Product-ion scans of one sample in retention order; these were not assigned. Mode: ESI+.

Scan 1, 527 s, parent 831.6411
MAIN PEAKS: 184.0732, 226.9539, 463.2967. OTHER PEAKS: 146.9877, 774.5950, 464.3022, 649.5203, 633.5247, 352.9107, 773.5241, 216.9432, 445.2800, 369.3498, 216.9141, 776.6133, 633.4597, 185.0757, 634.5302, 239.0984, 265.1728, 652.6105, 233.1136.

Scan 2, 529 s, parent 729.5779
MAIN PEAKS: 184.0742, 729.5812, 364.2783, 361.2304, 343.2141. OTHER PEAKS: 369.3530, 320.8618, 711.5581, 344.2123, 226.9496, 161.1309, 252.8791, 200.9323, 359.2114, 158.9663, 712.5757, 686.4189, 364.2265, 243.2073, 346.2768, 135.1179, 96.0900.

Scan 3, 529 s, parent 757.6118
MAIN PEAKS: 757.6110, 371.2541, 184.0741, 389.2640, 372.2575, 739.5999. OTHER PEAKS: 740.5982, 390.2640, 386.2665, 369.3517, 226.9503, 373.2640, 371.1711, 755.6128, 739.4928, 741.6133, 754.6146, 149.1319, 161.1290, 387.2475, 391.2609, 125.0029.

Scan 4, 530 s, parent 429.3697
MAIN PEAKS: 165.0923, 177.0923, 205.1221. OTHER PEAKS: 158.9661, 191.1085, 163.1138, 149.0945, 175.1120, 226.9525, 201.1305, 219.1357, 179.1109, 203.1074, 187.1137, 206.1295, 189.1244, 166.0956, 135.0823, 192.1132, 137.0962, 289.2090, 161.0966.

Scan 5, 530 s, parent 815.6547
MAIN PEAKS: 815.6533, 184.0737, 447.3075, 369.2373, 448.3110. OTHER PEAKS: 429.2994, 146.9805, 387.2502, 185.0785, 757.5068, 200.9530, 369.1999, 216.9276, 226.9463, 633.5369, 371.2440, 758.5320, 430.3042, 813.6476, 370.2363, 336.9218, 757.6202.

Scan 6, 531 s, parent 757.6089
MAIN PEAKS: 371.2555, 757.6095, 184.0730, 389.2627, 739.6003. OTHER PEAKS: 372.2607, 740.6030, 390.2582, 226.9513, 741.5980, 387.2484, 369.3551, 146.9841, 386.2631, 755.5930, 754.6151, 161.1338, 373.2516, 391.2613.

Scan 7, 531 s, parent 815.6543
MAIN PEAKS: 815.6554, 184.0745, 447.3045, 369.2413. OTHER PEAKS: 448.3091, 429.3035, 200.9500, 387.2538, 185.0795, 146.9812, 370.2454, 226.9555, 813.6426, 757.5115, 430.3004, 797.6678, 633.5294, 544.2635, 447.2354, 336.9265, 371.2512, 757.6226.

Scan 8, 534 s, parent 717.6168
MAIN PEAKS: 369.3492, 184.0752, 147.1173, 161.1336, 370.3543, 149.1342. OTHER PEAKS: 215.1799, 175.1477, 135.1147, 201.1662, 133.1038, 189.1609, 233.2242, 121.1026, 243.2097, 203.1784, 219.2114, 257.2233, 229.1951, 259.2448, 287.2752, 109.0907.

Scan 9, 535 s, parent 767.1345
MAIN PEAKS: 184.0732, 767.1299, 226.9523. OTHER PEAKS: 200.9518, 185.0580, 147.1149, 707.5076, 369.3433, 216.9351, 562.5025, 125.0049, 192.0208, 218.9300, 146.9755, 371.2489, 629.2526, 707.4430, 361.0210, 362.9283, 413.0853, 583.5067, 153.1383.

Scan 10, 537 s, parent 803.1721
MAIN PEAKS: 541.1164, 467.1018, 542.1228, 359.0523, 184.0744, 468.0965, 469.0968, 543.1173, 226.9512. OTHER PEAKS: 285.0376, 361.0544, 211.0205, 200.9438, 542.0577, 360.0570, 615.1412, 158.9613, 544.1323, 467.0226, 137.0024, 435.2697, 336.9286.

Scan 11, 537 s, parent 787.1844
MAIN PEAKS: 784.1861, 783.1880, 785.1826, 184.0741. OTHER PEAKS: 419.2744, 420.2813, 785.6218, 784.6048, 185.0784, 356.2101, 785.5620, 416.2713, 226.9500, 310.9307, 417.2643, 200.9590, 369.3516, 784.9897.

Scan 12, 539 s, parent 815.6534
MAIN PEAKS: 815.6526, 447.3057, 369.2368. OTHER PEAKS: 184.0741, 387.2487, 448.3053, 429.2905, 370.2452, 430.2976, 449.3062, 200.9522, 226.9488, 336.9249, 757.4915, 797.6306, 757.6114, 798.6404, 146.9819, 757.5443, 369.3394, 371.2402, 813.6208.

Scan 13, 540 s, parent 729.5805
MAIN PEAKS: 184.0748, 343.2239, 729.5746, 369.3508, 361.2271, 147.1178, 711.5666. OTHER PEAKS: 364.2854, 712.5690, 252.8775, 320.8707, 109.1036, 344.2203, 158.9525, 149.1200, 369.3185, 226.9591, 367.3301, 200.9499, 685.3963, 175.1511, 727.4849.

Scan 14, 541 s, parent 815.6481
MAIN PEAKS: 815.6505, 447.3050, 369.2384. OTHER PEAKS: 184.0726, 448.3079, 387.2497, 429.2964, 370.2434, 200.9515, 797.6413, 226.9476, 449.3111, 813.6024, 185.0749, 388.2421, 798.6300, 758.5312, 757.6060, 216.9229, 270.9770, 369.3495, 386.2378.

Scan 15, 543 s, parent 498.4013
MAIN PEAKS: 498.4030. OTHER PEAKS: 470.4079, 226.9518, 158.9644, 471.4163, 191.1046, 471.3762, 188.1134, 226.8986, 192.1085, 220.1089, 472.4305, 159.9621, 158.9224, 495.4040, 287.0917, 175.1131, 227.9633, 496.3056, 472.3120, 232.1079, 275.1114.

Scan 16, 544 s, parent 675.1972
MAIN PEAKS: 675.1990, 200.9510. OTHER PEAKS: 336.9259, 184.0723, 226.9537, 158.9618, 404.8965, 336.8319, 270.9793, 134.9965, 216.9165, 357.0677, 305.2130, 226.9064, 249.1527, 429.3275, 299.0488, 357.0427, 362.9268, 609.4813, 672.5136, 512.9111.

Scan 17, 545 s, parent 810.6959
MAIN PEAKS: 184.0734, 369.3495, 447.3023, 200.9532, 370.3466. OTHER PEAKS: 226.9536, 369.2396, 146.9796, 429.2963, 387.2499, 336.9188, 367.3356, 749.5248, 715.5958, 404.9017, 175.1470, 404.1492, 716.6064, 257.2231, 135.1222, 161.1303, 675.2180.

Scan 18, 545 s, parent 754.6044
MAIN PEAKS: 371.2544, 389.2605, 739.6025. OTHER PEAKS: 372.2572, 386.2668, 740.5975, 184.0746, 754.5976, 385.2335, 390.2663, 200.9553, 226.9496, 387.2560, 369.3201.

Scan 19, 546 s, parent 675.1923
MAIN PEAKS: 200.9533, 675.1932. OTHER PEAKS: 184.0740, 226.9450, 336.9263, 268.9545, 303.0159, 307.2294, 200.9010, 158.9621, 404.9105, 161.1377, 370.3595, 672.5750, 394.3342, 357.0726, 619.5499, 270.9862, 287.0179, 175.0376, 175.1037, 147.0582.

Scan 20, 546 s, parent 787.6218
MAIN PEAKS: 184.0743, 787.6266, 419.2746. OTHER PEAKS: 785.6324, 785.6023, 356.2238, 200.9538, 318.1834, 784.6320, 319.1836, 378.9191, 158.9685, 785.1711, 417.2657, 416.2617, 185.0738, 420.2827, 420.2536, 146.9804, 310.9244, 357.2220, 687.5082.

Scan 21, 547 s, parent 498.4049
MAIN PEAKS: 498.4049. OTHER PEAKS: 470.4070, 226.9512, 158.9647, 191.1069, 471.4134, 192.1148, 220.1079, 188.1183, 472.4091, 219.1002, 471.3467, 175.1013, 159.9542, 176.0834, 470.2250, 464.2752, 159.9774, 190.0966, 193.1235, 227.9627, 226.9026.

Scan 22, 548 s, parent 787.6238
MAIN PEAKS: 787.6274, 184.0728, 419.2756, 356.2206, 785.6050. OTHER PEAKS: 226.9513, 784.6153, 420.2866, 310.9202, 319.1792, 185.0733, 318.1870, 174.9585, 417.2478, 785.5148, 158.9686, 378.9027, 242.9320, 784.2062, 218.9211, 541.1315, 403.2462.

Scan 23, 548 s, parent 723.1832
MAIN PEAKS: 721.1868, 723.1853. OTHER PEAKS: 184.0735, 226.9511, 370.3558, 158.9610, 200.9562, 244.9775, 216.9205, 336.9476, 134.1069, 270.9840, 218.9227, 371.3586, 685.4249, 369.3598, 720.9771, 134.9999, 354.0501, 123.1180, 135.1218, 185.0813.

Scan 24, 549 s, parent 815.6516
MAIN PEAKS: 815.6527, 447.3069. OTHER PEAKS: 369.2377, 448.3117, 387.2508, 429.2981, 184.0753, 370.2407, 797.6487, 430.3047, 798.6438, 449.3054, 388.2587, 369.3437, 813.6415, 226.9571, 200.9534, 386.2401, 757.5995.

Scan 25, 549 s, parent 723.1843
MAIN PEAKS: 721.1886, 723.1871, 226.9505. OTHER PEAKS: 200.9505, 184.0705, 135.1171, 721.0422, 370.3630, 369.3525, 244.9824, 249.1632, 354.1047, 133.1026, 216.9265, 685.4581, 356.0855, 135.0100, 250.8868, 370.3306, 430.9034, 200.9211, 371.3655.

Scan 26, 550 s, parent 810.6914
MAIN PEAKS: 369.3510, 447.3107, 369.2371, 184.0754, 200.9545, 429.2971, 370.3512, 715.5941. OTHER PEAKS: 226.9503, 387.2581, 161.1369, 716.5762, 336.9178, 243.2152, 367.3342, 149.1328, 175.1486, 404.9099, 158.9669, 215.1817, 147.1198, 203.1850.

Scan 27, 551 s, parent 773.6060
MAIN PEAKS: 773.6053, 405.2586, 387.2462, 369.3500. OTHER PEAKS: 755.5929, 406.2584, 403.2426, 226.9518, 771.5989, 388.2531, 147.1142, 369.2343, 371.2502, 756.5997, 217.1183, 685.5164, 686.5258, 345.2065, 715.5974, 341.2115, 404.2458, 407.2712.

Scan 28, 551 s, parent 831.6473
MAIN PEAKS: 831.6448, 463.3017, 445.2915. OTHER PEAKS: 464.3018, 184.0769, 446.2916, 223.1332, 447.3039, 317.1711, 463.2286, 233.1130, 703.5187, 335.1889, 829.6265, 755.5670, 226.9512, 273.2580, 462.3223, 813.6353, 216.9239, 685.5220, 465.3102.

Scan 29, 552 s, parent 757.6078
MAIN PEAKS: 757.6077, 371.2544, 389.2642. OTHER PEAKS: 372.2561, 739.5997, 740.6042, 390.2701, 741.6098, 373.2577, 184.0733, 387.2479, 755.6177.

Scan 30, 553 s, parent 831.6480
MAIN PEAKS: 831.6444, 463.3026, 445.2934. OTHER PEAKS: 226.9508, 464.3066, 633.5195, 317.1726, 446.2722, 445.2180, 813.6330, 184.0773, 335.1674, 591.4785, 265.1757, 462.3154, 771.5832, 465.3032, 560.2543, 687.5239, 829.6309, 216.9189, 385.2342.

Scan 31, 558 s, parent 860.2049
MAIN PEAKS: 857.2035, 858.2028, 856.2045, 860.2017. OTHER PEAKS: 856.9614.

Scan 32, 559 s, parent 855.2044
MAIN PEAKS: 855.2050. OTHER PEAKS: 355.0707, 356.0727, 357.0669, 299.0622, 359.0230, 361.0247, 300.0634, 371.0997, 223.0651, 285.0042, 360.0287, 372.0988, 373.0882, 301.0634, 358.0621, 226.9556.

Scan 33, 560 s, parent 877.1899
MAIN PEAKS: 541.1274, 542.1182, 369.3515, 359.0559, 543.1179, 433.0790, 715.5901, 468.1039, 467.1032, 370.3459, 467.0804, 716.6071, 615.1470. OTHER PEAKS: 543.0686, 360.0533, 472.9016, 200.9557, 216.9189, 434.0670, 469.0977, 158.9701, 367.3300.

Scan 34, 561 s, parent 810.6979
MAIN PEAKS: 447.3092, 369.3459, 369.2410, 715.6023, 200.9550, 184.0725, 370.3562, 716.6085, 429.3023. OTHER PEAKS: 387.2519, 161.1332, 147.1177, 797.6437, 336.9251, 367.3376, 135.1185, 368.3450, 215.1823, 165.1709, 175.1511, 226.9510, 370.3169.

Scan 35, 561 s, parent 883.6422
MAIN PEAKS: 815.6518, 816.6567, 200.9467, 447.3102. OTHER PEAKS: 336.9245, 216.9285, 226.9494, 158.9662, 817.6782, 404.8889, 270.9756, 369.3329, 543.1068, 448.3090, 540.8611, 542.1271, 469.1010, 757.5919, 369.2379, 161.1364, 429.3101, 362.9318.

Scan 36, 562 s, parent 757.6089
MAIN PEAKS: 371.2553, 757.6154, 389.2648, 372.2603, 739.6003. OTHER PEAKS: 386.2661, 740.6140, 184.0738, 755.6011, 226.9543, 754.6113, 390.2731, 373.2637, 387.2660, 216.9219, 390.2458, 741.6199, 687.5151, 740.5248, 158.9684, 369.3466, 388.2616.

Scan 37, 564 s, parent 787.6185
MAIN PEAKS: 787.6161, 419.2769. OTHER PEAKS: 420.2791, 319.1904, 785.6093, 417.2682, 184.0736, 318.1801, 265.1794, 335.1766, 784.6321, 687.5219, 356.2155, 310.9363, 686.5201, 633.5232, 703.5233, 401.2632, 403.2462, 320.1880, 369.3512, 226.9480.

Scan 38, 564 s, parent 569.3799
MAIN PEAKS: 226.9498, 158.9669. OTHER PEAKS: 227.9588, 458.2535, 457.2459, 162.0538, 158.9271, 296.9802, 536.4523, 200.9617, 284.2666.

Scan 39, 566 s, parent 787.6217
MAIN PEAKS: 787.6185, 419.2773, 420.2817. OTHER PEAKS: 184.0717, 265.1759, 417.2683, 785.6135, 687.5273, 319.1819, 335.1848, 369.2441, 633.5202, 686.5130, 784.6196, 403.2421, 318.1749, 401.2558, 177.0827, 158.9652, 634.5227, 226.9444, 310.9321.

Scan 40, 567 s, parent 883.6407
MAIN PEAKS: 815.6517, 816.6616, 200.9527, 816.5779. OTHER PEAKS: 226.9509, 447.3003, 817.6596, 448.3113, 817.5916, 370.3510, 336.9309, 158.9616, 369.3517, 367.3379, 338.9652, 369.2283, 881.7512, 474.9426, 881.6453, 145.1005, 387.2167, 404.9157.

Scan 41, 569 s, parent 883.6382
MAIN PEAKS: 815.6436, 816.6434, 226.9478, 447.3127. OTHER PEAKS: 448.3131, 817.6443, 270.9786, 369.3458, 816.5201, 472.9005, 200.9497, 336.9103, 544.2604, 216.9245, 336.9330, 758.6079, 815.4570, 749.1989, 715.6144, 745.5848, 218.9227, 447.2483.

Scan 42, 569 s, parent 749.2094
MAIN PEAKS: 749.2078, 613.4741. OTHER PEAKS: 226.9479, 216.9099, 361.0263, 270.9798, 359.0320, 544.2671, 200.9512, 356.0549, 299.1281, 158.9671, 746.5599, 615.4832, 745.6005, 310.9236, 357.0650, 201.9451, 352.9006, 380.2427, 614.4762, 166.0602.

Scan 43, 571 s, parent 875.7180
MAIN PEAKS: 369.3513, 226.9493, 715.6009, 716.5923. OTHER PEAKS: 147.1198, 369.3028, 815.6481, 873.6672, 504.3221, 370.3516, 872.6871, 161.1337, 815.6052, 205.1841, 175.1464, 243.2159, 149.1336, 109.1052, 715.4869, 347.2638, 816.6496, 150.1328.

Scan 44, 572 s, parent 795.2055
MAIN PEAKS: 795.1996. OTHER PEAKS: 184.0721, 226.9534, 369.3454, 216.9248, 729.5808, 161.1357, 200.9430, 238.0797, 730.5885, 347.2546, 336.9297, 237.0704, 299.0583, 149.1381, 729.4958, 158.9696, 354.9089, 135.0028, 373.0626, 150.1419, 430.2747.

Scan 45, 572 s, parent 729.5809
MAIN PEAKS: 343.2235, 729.5831, 364.2853, 361.2347, 369.3472, 262.2198. OTHER PEAKS: 685.4323, 161.1267, 344.2201, 663.4958, 147.1201, 343.1527, 135.1182, 711.5649, 686.4351, 370.3584, 280.2273, 95.0864, 184.0746, 365.2844, 189.1598, 226.9444.

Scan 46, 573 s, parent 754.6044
MAIN PEAKS: 371.2525, 386.2621, 754.6137, 389.2610, 739.5986. OTHER PEAKS: 387.2622, 372.2495, 385.2324, 390.2757, 386.2036, 216.9202, 740.6011, 740.5665, 226.9519, 369.2481, 751.2027, 387.2037, 369.3582, 752.2375, 752.1741, 217.1952, 372.2126.

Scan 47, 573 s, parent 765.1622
MAIN PEAKS: 765.1534, 226.9497. OTHER PEAKS: 216.9263, 294.9375, 357.0705, 369.3445, 184.0812, 245.1953, 223.0623, 227.9478, 370.3637, 355.0620, 229.1821, 218.9172, 560.2665, 146.9804, 95.0911, 225.0455, 200.9607, 358.0615, 293.9870, 328.8355.

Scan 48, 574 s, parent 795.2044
MAIN PEAKS: 795.2035, 184.0748, 226.9553. OTHER PEAKS: 200.9479, 729.5753, 369.3539, 430.2997, 730.5928, 357.0729, 663.4718, 370.3550, 663.5211, 343.2309, 121.1002, 216.9192, 424.1718, 279.1826, 218.9196, 359.0219, 362.9249, 299.0724, 730.5026.

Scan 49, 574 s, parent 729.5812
MAIN PEAKS: 729.5762, 343.2198, 369.3494, 364.2802, 663.4849, 344.2280, 262.2112, 361.2329. OTHER PEAKS: 161.1302, 147.1155, 664.5016, 135.1198, 711.5582, 362.2344, 280.2286, 201.1699, 273.2607, 217.2005, 365.2732, 685.4427, 370.3488, 111.1154.

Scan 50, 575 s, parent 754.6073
MAIN PEAKS: 371.2549, 386.2649, 389.2647, 754.6130, 739.6022. OTHER PEAKS: 387.2768, 740.6044, 372.2549, 390.2572, 200.9486, 226.9546, 158.9664, 218.9250, 388.2529, 216.9214, 389.1913, 218.8965, 369.3389, 386.1899, 741.4398, 161.1391, 454.8346.

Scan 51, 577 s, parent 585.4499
MAIN PEAKS: 585.4451. OTHER PEAKS: 529.3862, 243.9414, 158.9649, 244.9897, 583.4926, 114.0356, 216.9281, 174.9903, 135.0071, 107.9712.

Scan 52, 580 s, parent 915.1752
MAIN PEAKS: 915.1740. OTHER PEAKS: 226.9554, 124.0936, 369.3609, 216.9210, 911.7172, 200.9487, 723.4898, 158.9641, 370.2983, 182.1537, 341.2099, 301.1585, 312.9359, 165.1330, 913.6750, 249.2660, 270.9736, 336.9070, 386.2790.

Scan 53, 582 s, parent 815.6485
MAIN PEAKS: 815.6492, 447.3044. OTHER PEAKS: 369.2375, 387.2482, 448.3091, 429.2947, 370.2397, 797.6328, 449.3119, 388.2461, 430.2965, 798.6454, 369.3524, 371.2529.

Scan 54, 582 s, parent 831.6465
MAIN PEAKS: 831.6471, 463.3001, 226.9463, 445.2813, 464.1634. OTHER PEAKS: 464.3008, 184.0782, 216.9196, 446.1474, 446.2767, 352.8976, 633.5333, 465.1726, 319.1624, 233.1528, 221.1193, 265.1736, 223.1280, 829.6235, 158.9670, 464.2227, 200.9580.

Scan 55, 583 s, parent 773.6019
MAIN PEAKS: 773.6033, 405.2595, 226.9515, 369.3459, 341.2037, 771.5961. OTHER PEAKS: 403.2433, 406.2588, 387.2440, 161.1340, 373.2251, 200.9491, 403.2083, 362.9229, 175.1506, 407.2728, 371.2559, 771.4742, 388.2500, 158.9637, 755.5901, 336.9133.

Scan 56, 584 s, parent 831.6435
MAIN PEAKS: 831.6439, 463.3019, 445.2884, 226.9507. OTHER PEAKS: 464.1646, 446.1589, 464.3068, 829.6765, 829.6340, 771.6016, 446.2978, 216.9267, 463.2389, 317.1745, 369.3469, 184.0777, 403.2515, 465.1718, 265.1757, 462.3197, 430.9203, 158.9667.

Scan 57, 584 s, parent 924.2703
MAIN PEAKS: 355.0667, 299.0610, 359.0214, 226.9526, 356.0721, 371.1017, 373.0641, 429.0925. OTHER PEAKS: 445.1224, 369.3492, 357.0661, 223.0613, 360.0267, 429.0614, 285.0092, 225.0508, 297.0828, 430.0981, 239.0932, 281.0508, 167.0216, 218.9208.

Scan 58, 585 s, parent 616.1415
MAIN PEAKS: 616.1353. OTHER PEAKS: 357.0698, 241.0932, 358.0681, 301.0513, 240.0964, 167.0604, 216.9245, 302.0639, 169.0562, 359.0771, 287.0082, 300.0617, 242.0879, 421.9954, 226.9476, 168.0582, 303.0165, 239.0783, 306.9886, 422.9793, 419.9919.

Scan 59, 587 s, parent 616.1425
MAIN PEAKS: 616.1355. OTHER PEAKS: 301.0641, 226.9528, 241.0859, 357.0695, 286.9810, 216.9193, 239.0926, 302.0486, 356.0811, 305.0092, 613.5282, 286.0016, 598.9249, 351.3430, 240.0955, 584.5615, 299.0633, 284.2722, 421.9938, 358.0535, 363.0463.

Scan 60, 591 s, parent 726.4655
MAIN PEAKS: 685.4322, 686.4363. OTHER PEAKS: 687.4399.

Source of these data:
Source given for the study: animalia
MS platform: maXis
Preparation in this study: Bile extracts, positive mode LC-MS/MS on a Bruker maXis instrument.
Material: bile
Method: positive mode LC-MS/MS, maXis
Data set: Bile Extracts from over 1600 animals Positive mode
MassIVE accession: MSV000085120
